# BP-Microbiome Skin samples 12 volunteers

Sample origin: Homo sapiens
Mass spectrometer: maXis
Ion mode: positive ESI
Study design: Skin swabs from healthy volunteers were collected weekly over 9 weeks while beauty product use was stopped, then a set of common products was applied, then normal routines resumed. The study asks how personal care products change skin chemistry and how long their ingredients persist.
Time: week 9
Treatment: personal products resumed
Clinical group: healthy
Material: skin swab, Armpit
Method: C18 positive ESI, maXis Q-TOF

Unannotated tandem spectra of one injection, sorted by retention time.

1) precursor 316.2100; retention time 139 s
93.872:5; 149.056:52; 151.064:31; 157.075:5
163.073:38; 181.143:38; 193.051:36; 194.052:42
195.061:36; 197.166:15; 203.032:32; 203.060:41
209.070:42; 227.094:57; 243.137:37; 270.221:36
272.212:23; 281.102:21; 316.212:100

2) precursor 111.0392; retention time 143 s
90.008:26; 93.931:77; 96.012:83; 97.026:67
99.013:94; 100.037:100; 109.037:96

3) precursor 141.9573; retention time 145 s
97.854:31; 100.031:88; 102.032:100; 102.139:92
105.933:67; 111.039:100; 118.959:55; 120.044:98

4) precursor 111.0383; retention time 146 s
79.016:86; 87.006:96; 96.006:100; 99.011:99
99.091:37; 103.901:8

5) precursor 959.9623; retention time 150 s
336.040:23; 337.875:22; 341.073:24; 358.098:19
410.196:48; 457.965:23; 466.916:43; 508.844:20
513.942:21; 530.962:26; 532.902:22; 538.829:34
576.248:24; 627.204:26; 700.154:26; 704.036:24
713.143:27; 758.625:30; 846.374:24; 909.645:20
921.983:19; 922.026:20; 934.296:19; 941.486:19
957.982:100; 958.043:32; 958.310:22; 959.962:64

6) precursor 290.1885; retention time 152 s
129.054:25; 166.023:5; 193.142:46; 202.107:39
203.102:32; 211.138:42; 223.121:49; 224.179:13
229.108:45; 243.146:43; 248.968:44; 254.259:32
261.055:40; 271.169:35; 290.184:100

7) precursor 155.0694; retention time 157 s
85.064:100; 106.015:33; 109.064:36; 118.944:24
126.928:24; 127.073:49; 128.078:21; 133.036:30
136.071:30

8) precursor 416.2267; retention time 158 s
111.076:31; 133.090:41; 159.069:35; 167.068:23
167.088:33; 178.116:32; 179.067:34; 202.098:25
216.120:57; 247.058:32; 247.083:26; 259.084:37
264.077:37; 278.933:44; 314.189:26; 319.042:32
321.821:44; 335.191:27; 357.263:25; 361.189:27
368.896:25; 370.264:26; 373.253:41; 373.768:31
383.216:30; 391.011:32; 412.930:30; 416.229:100

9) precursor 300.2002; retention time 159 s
144.052:12; 145.047:87; 155.906:8; 163.025:45
165.029:55; 168.149:46; 173.126:42; 174.059:54
175.078:58; 176.084:18; 177.194:32; 191.105:70
192.138:55; 194.157:84; 211.147:51; 212.922:64
224.182:46; 241.203:37; 245.084:59; 248.871:100
248.955:21; 272.084:68; 283.172:51; 284.174:51
287.322:8; 300.197:78

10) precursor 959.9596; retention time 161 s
211.095:34; 214.910:39; 244.130:53; 331.160:43
412.898:38; 447.881:63; 458.203:43; 486.025:41
498.973:38; 561.131:43; 576.181:43; 593.638:36
617.099:33; 656.193:37; 657.069:50; 683.013:35
684.271:35; 695.114:42; 792.095:47; 811.396:38
852.992:39; 870.458:44; 904.006:40; 916.433:46
940.937:38; 957.977:57; 958.021:39; 959.964:100

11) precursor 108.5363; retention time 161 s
87.005:100; 96.002:23; 98.974:40; 100.049:70

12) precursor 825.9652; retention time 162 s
245.894:31; 263.896:42; 264.029:38; 271.098:42
291.940:26; 307.157:28; 335.898:33; 355.912:29
368.743:29; 389.158:38; 425.913:36; 449.909:32
497.199:28; 534.279:40; 562.950:35; 568.994:26
579.933:33; 581.940:35; 658.583:39; 658.910:37
666.073:26; 693.935:35; 695.932:31; 701.059:29
777.078:26; 790.071:26; 823.000:28; 825.963:100

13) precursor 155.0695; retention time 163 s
81.068:76; 85.063:94; 92.871:30; 95.046:46
109.066:46; 127.074:100; 128.080:44; 155.072:52

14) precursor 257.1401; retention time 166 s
85.050:42; 129.066:41; 130.052:32; 139.046:30
147.074:64; 199.947:40; 221.142:33; 223.130:40
239.157:100; 241.148:41; 241.213:23

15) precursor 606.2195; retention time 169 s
137.067:34; 190.079:44; 191.032:34; 192.017:55
240.069:59; 242.035:57; 249.109:32; 250.067:40
250.919:30; 279.116:31; 345.156:32; 352.179:30
358.986:50; 372.194:41; 387.106:38; 391.058:31
409.021:32; 419.142:32; 450.006:37; 493.261:36
499.200:36; 520.506:37; 529.960:32; 539.770:33
542.791:30; 603.716:41; 604.189:32; 606.214:100

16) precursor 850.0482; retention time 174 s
140.067:24; 181.054:28; 192.039:31; 234.965:27
254.973:22; 295.094:25; 301.111:36; 302.115:25
335.086:34; 411.933:29; 419.093:34; 431.920:24
480.018:22; 543.979:25; 563.953:42; 575.213:24
591.172:24; 592.215:28; 593.197:21; 633.148:23
694.181:23; 706.645:27; 722.047:25; 785.686:29
808.003:100; 808.991:31; 809.032:22; 834.210:30

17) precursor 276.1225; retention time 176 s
80.053:54; 84.087:38; 107.070:43; 111.081:100
179.120:53; 183.098:37; 221.065:18; 228.089:35
231.092:50; 233.130:46; 236.090:30; 241.166:32
243.162:24; 245.047:63; 257.113:22; 258.160:42
259.158:50; 265.050:29; 269.127:44

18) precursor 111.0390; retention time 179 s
96.008:63; 99.015:100; 111.043:46

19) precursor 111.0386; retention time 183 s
88.020:32; 96.009:35; 98.512:100; 99.011:25

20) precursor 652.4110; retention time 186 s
133.082:40; 134.084:26; 178.111:25; 209.156:22
253.043:26; 265.167:19; 283.196:36; 291.038:22
337.079:36; 363.130:24; 393.182:24; 415.268:19
418.166:21; 466.839:33; 512.946:19; 522.154:28
555.147:21; 582.089:37; 619.200:23; 622.097:28
624.042:24; 629.117:27; 635.375:26; 636.388:31
637.427:26; 638.792:34; 646.695:32; 652.403:100

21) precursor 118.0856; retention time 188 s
80.947:12; 118.087:100

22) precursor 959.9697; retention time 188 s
236.962:44; 307.164:36; 317.903:29; 363.153:26
404.898:32; 409.250:33; 534.900:38; 555.086:26
571.229:25; 587.045:25; 645.018:35; 702.244:30
717.258:25; 721.230:26; 764.786:33; 769.968:35
801.117:28; 819.149:37; 825.980:25; 826.951:31
868.582:26; 882.865:39; 900.501:31; 915.019:34
917.023:41; 941.492:34; 957.963:34; 959.961:100

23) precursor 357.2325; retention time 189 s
87.046:55; 89.056:48; 90.059:41; 123.043:47
128.991:52; 133.085:66; 134.086:42; 146.092:60
155.093:60; 163.078:43; 173.087:41; 175.165:43
177.107:51; 186.130:64; 199.122:46; 210.109:50
221.140:39; 226.043:65; 243.153:46; 245.246:46
246.028:60; 265.173:41; 287.171:41; 310.092:42
340.206:100; 340.714:59; 349.706:48; 351.702:45

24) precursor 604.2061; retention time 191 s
137.060:31; 159.971:36; 165.054:21; 168.071:28
183.055:21; 199.111:36; 281.139:32; 282.955:22
295.146:27; 305.150:31; 326.039:21; 332.148:35
346.102:30; 350.130:27; 365.012:23; 374.091:27
393.192:23; 413.872:21; 425.146:26; 440.141:26
441.148:60; 464.651:29; 509.216:25; 524.182:25
535.116:21; 561.161:38; 570.308:24; 604.204:100

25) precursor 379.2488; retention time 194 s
102.073:30; 133.084:81; 140.070:38; 142.100:31
164.103:30; 172.129:33; 177.110:45; 177.130:36
186.126:34; 189.113:33; 199.125:31; 221.138:37
243.149:37; 248.135:36; 266.087:29; 282.858:27
287.175:33; 309.695:31; 321.073:33; 345.234:29
354.822:27; 362.223:100; 362.721:33; 370.743:49
370.830:28; 371.228:34; 373.203:37; 373.699:40

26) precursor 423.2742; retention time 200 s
89.060:79; 102.069:38; 105.888:45; 124.078:40
133.085:100; 144.076:47; 155.100:47; 173.996:40
177.114:72; 178.119:40; 199.128:50; 209.078:52
221.134:86; 232.121:44; 243.149:44; 244.164:49
265.168:86; 298.055:44; 298.107:38; 327.203:37
384.724:44; 405.190:40; 406.255:97; 406.742:82
407.398:43; 415.171:54; 415.261:37; 417.234:79

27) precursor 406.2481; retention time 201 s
89.060:46; 133.084:100; 137.060:38; 155.096:42
175.104:50; 177.110:33; 181.049:33; 184.079:46
199.128:47; 210.065:34; 213.049:47; 217.128:52
227.070:31; 239.136:40; 261.907:31; 288.179:32
289.084:35; 291.037:26; 293.205:37; 299.093:61
307.097:34; 319.035:34; 327.113:37; 327.174:31
348.989:38; 365.194:43; 370.222:32; 388.147:29

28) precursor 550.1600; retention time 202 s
157.045:31; 167.065:33; 177.009:27; 181.049:39
184.951:31; 191.032:42; 193.043:33; 212.128:41
220.032:31; 229.921:29; 261.049:35; 263.073:42
337.112:27; 339.045:29; 345.097:30; 353.228:28
381.032:29; 402.869:29; 413.726:28; 441.081:29
466.878:35; 476.549:35; 526.992:69; 527.496:29
528.510:36; 540.502:45; 547.153:36; 550.159:100

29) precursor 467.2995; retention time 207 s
89.059:41; 124.078:38; 131.074:27; 133.087:100
137.137:28; 139.039:29; 140.065:39; 185.078:34
195.128:31; 199.121:38; 215.018:32; 221.144:42
222.148:28; 232.133:34; 243.146:27; 250.124:27
254.142:46; 261.104:29; 305.143:31; 320.190:29
450.276:27; 451.274:26; 458.783:63; 459.295:38
460.244:31; 461.268:29; 461.772:32; 465.239:26

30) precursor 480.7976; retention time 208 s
89.057:77; 131.053:61; 133.086:100; 134.088:58
140.063:41; 151.035:44; 152.110:60; 163.058:71
177.112:47; 186.096:50; 199.122:60; 208.094:42
221.103:45; 221.142:62; 236.057:44; 243.154:66
287.181:61; 295.682:44; 313.095:49; 316.158:41
418.024:42; 425.236:47; 426.003:41; 428.271:55
440.314:49; 472.323:69; 472.779:65; 480.800:89

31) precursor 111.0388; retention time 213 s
74.973:39; 87.009:68; 88.025:100; 91.028:60
97.029:63; 99.013:73

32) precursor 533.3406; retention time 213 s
79.995:35; 89.058:36; 100.087:46; 102.073:44
124.074:37; 133.085:37; 155.096:45; 155.983:35
177.111:100; 188.106:34; 208.148:32; 217.140:35
221.136:35; 239.176:33; 243.146:41; 309.198:36
339.734:32; 374.653:44; 427.761:34; 471.783:43
472.799:34; 512.960:31; 524.826:70; 525.321:36
525.349:40; 525.845:44; 527.282:35; 533.338:93

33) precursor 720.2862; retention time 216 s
97.028:37; 118.089:29; 161.054:23; 163.081:24
181.049:100; 181.078:27; 182.053:33; 221.118:33
222.121:26; 247.071:28; 250.114:27; 286.164:36
287.103:49; 314.104:23; 326.101:33; 327.081:26
331.151:33; 343.146:30; 359.118:35; 368.152:28
371.148:24; 379.192:24; 384.081:27; 396.182:27
421.163:33; 460.931:27; 483.129:26; 684.421:23

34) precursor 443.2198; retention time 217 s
104.102:14; 105.067:13; 107.072:22; 123.026:17
125.059:16; 156.819:14; 165.034:14; 171.027:21
189.025:15; 200.105:14; 203.049:17; 206.060:15
209.064:19; 225.118:21; 226.097:15; 226.884:15
285.126:16; 291.139:17; 311.106:13; 329.116:100
330.118:29; 341.223:16; 359.013:19; 384.182:14
410.059:16; 422.899:14; 425.219:19; 443.222:75

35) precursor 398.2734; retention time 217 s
89.059:49; 95.045:38; 99.083:52; 117.091:59
141.074:41; 147.101:36; 153.045:37; 173.116:31
177.112:43; 214.983:26; 215.161:27; 252.105:31
257.838:5; 300.104:12; 303.118:36; 304.175:5
315.056:24; 347.183:50; 358.080:26; 363.176:28
363.225:31; 366.118:39; 372.133:12; 381.242:33
394.759:19; 396.134:55; 398.275:100

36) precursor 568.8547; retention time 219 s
89.056:51; 133.080:38; 135.001:42; 137.058:38
163.083:46; 163.104:51; 172.108:55; 206.988:41
210.121:59; 221.139:100; 247.133:38; 254.031:38
265.079:52; 265.170:41; 270.990:37; 287.687:50
326.107:37; 335.148:39; 339.708:74; 340.926:41
341.958:47; 353.225:58; 355.133:37; 371.152:40
460.833:46; 521.174:53; 561.329:51; 566.342:44

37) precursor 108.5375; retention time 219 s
86.006:100; 88.022:81; 98.011:60; 100.041:33

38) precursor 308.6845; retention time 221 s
84.959:68; 99.082:53; 117.093:43; 118.014:52
137.130:54; 139.076:44; 144.017:97; 144.100:45
149.123:53; 157.087:43; 157.971:44; 162.113:42
163.127:42; 163.149:48; 164.916:56; 179.054:89
185.127:47; 211.156:57; 220.167:97; 241.185:56
257.171:46; 258.160:56; 266.119:44; 293.212:44
295.224:45; 300.180:48; 307.159:100; 308.688:67

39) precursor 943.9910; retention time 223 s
164.080:22; 179.070:16; 244.124:16; 271.091:17
299.051:22; 311.127:15; 349.201:21; 369.140:20
395.055:17; 396.091:20; 410.123:19; 423.128:16
548.190:16; 553.855:16; 610.362:17; 617.259:22
618.275:15; 655.231:17; 660.171:15; 663.173:15
707.882:17; 839.691:15; 840.146:20; 902.029:16
909.255:16; 937.452:15; 941.492:16; 943.992:100

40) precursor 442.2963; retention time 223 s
103.073:77; 131.083:93; 139.041:69; 182.051:59
182.123:49; 208.085:73; 211.141:53; 214.162:65
223.136:73; 228.098:85; 233.079:84; 265.189:72
279.123:56; 297.188:75; 313.115:81; 321.165:68
329.124:100; 331.129:53; 357.880:97; 359.235:57
364.951:67; 373.200:67; 373.722:55; 376.973:57
380.885:81; 391.173:88; 401.131:72; 427.227:59

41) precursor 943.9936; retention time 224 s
204.093:20; 267.103:19; 323.081:24; 358.128:24
392.916:21; 404.911:24; 405.103:22; 438.971:23
442.481:38; 478.234:29; 511.251:27; 511.363:23
514.253:28; 526.232:20; 529.178:20; 590.049:25
593.236:40; 597.147:22; 642.712:22; 654.061:21
672.254:23; 756.146:21; 773.480:29; 840.872:30
855.206:20; 865.620:30; 895.253:27; 943.986:100

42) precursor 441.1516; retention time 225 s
85.063:22; 89.060:19; 137.007:20; 137.132:21
153.102:16; 155.101:20; 156.040:23; 169.104:21
226.079:19; 226.971:20; 253.110:19; 267.122:20
331.203:26; 337.981:19; 340.181:17; 340.233:20
347.035:19; 347.924:17; 359.100:17; 367.264:17
405.011:17; 407.086:17; 407.246:20; 409.270:21
438.988:26; 439.240:26; 439.279:18; 441.147:100

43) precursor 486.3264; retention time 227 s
101.061:42; 129.091:42; 133.082:30; 144.014:32
147.101:100; 155.879:41; 157.100:33; 175.149:41
191.125:47; 194.152:39; 215.181:39; 217.075:38
240.204:34; 248.921:50; 286.992:34; 288.942:35
308.241:55; 325.024:34; 375.161:36; 429.259:38
431.275:31; 433.251:37; 442.197:42; 444.470:33
449.269:55; 467.209:45; 470.307:33; 486.321:74

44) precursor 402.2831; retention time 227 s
85.028:14; 99.077:14; 119.102:12; 123.092:17
129.097:20; 135.078:12; 135.115:16; 137.137:15
143.100:15; 162.135:13; 163.146:16; 170.072:16
181.100:16; 205.159:14; 213.029:13; 234.109:18
240.827:16; 257.177:12; 261.059:20; 277.091:12
294.084:16; 307.192:13; 316.091:15; 367.206:18
387.204:14; 387.427:16; 400.277:21; 402.284:100

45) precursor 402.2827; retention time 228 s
83.086:22; 107.088:18; 109.064:22; 144.100:24
155.110:23; 157.013:21; 163.076:23; 167.111:23
186.148:26; 197.152:23; 203.074:21; 251.061:33
262.097:21; 263.186:30; 272.156:30; 291.187:20
305.132:22; 317.103:22; 320.169:24; 342.050:26
359.262:20; 366.201:30; 372.087:28; 381.048:21
385.145:27; 400.077:27; 400.272:61; 402.286:100

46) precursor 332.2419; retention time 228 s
85.028:17; 105.029:16; 127.115:6; 133.093:18
135.112:14; 143.066:14; 149.060:71; 150.937:5
153.129:7; 167.063:17; 179.059:13; 199.069:13
221.024:21; 224.048:15; 237.050:12; 243.066:14
255.163:15; 261.940:13; 267.974:14; 273.173:15
295.084:9; 296.133:13; 297.142:32; 297.243:9
310.052:9; 313.207:12; 317.304:12; 332.247:100

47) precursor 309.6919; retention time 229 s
85.025:11; 86.990:15; 116.013:22; 129.092:12
130.058:12; 141.090:11; 145.059:18; 146.949:16
147.101:19; 162.023:46; 163.028:13; 165.126:11
178.140:11; 179.046:16; 184.135:13; 188.158:16
202.092:15; 206.148:11; 220.111:15; 221.172:100
235.163:12; 258.176:21; 268.049:16; 273.177:12
279.234:14; 293.185:14; 308.175:12; 309.692:48

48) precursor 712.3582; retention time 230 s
104.110:43; 134.999:21; 160.122:27; 181.116:17
184.074:48; 209.156:21; 216.054:24; 217.195:17
227.088:24; 240.143:29; 258.096:19; 293.107:18
293.175:20; 310.801:22; 313.133:24; 330.137:18
367.233:22; 399.163:17; 423.062:19; 499.147:24
522.468:17; 540.196:18; 551.131:20; 690.509:27
702.429:26; 709.411:30; 709.933:33; 712.362:100

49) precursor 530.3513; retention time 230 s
98.056:34; 103.074:50; 108.053:35; 171.040:37
173.114:29; 221.130:45; 230.120:39; 255.233:53
259.058:30; 282.862:32; 299.082:49; 300.890:26
303.122:29; 304.040:36; 308.929:31; 316.186:36
337.138:26; 403.137:35; 487.987:30; 491.554:36
499.493:34; 503.121:41; 513.343:39; 518.192:36
518.984:33; 528.199:34; 528.309:31; 530.352:100

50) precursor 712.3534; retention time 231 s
121.063:68; 151.040:47; 179.067:39; 184.068:60
268.834:39; 270.146:53; 271.107:34; 298.203:41
305.115:52; 316.805:49; 345.016:50; 383.240:42
451.230:57; 457.000:57; 475.282:41; 506.801:61
511.295:53; 556.159:45; 561.163:48; 580.972:41
589.764:56; 599.167:44; 602.066:58; 651.298:47
652.984:38; 669.026:35; 673.239:36; 712.360:100

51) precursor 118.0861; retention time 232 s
116.968:10; 117.964:10; 118.085:100; 118.122:8
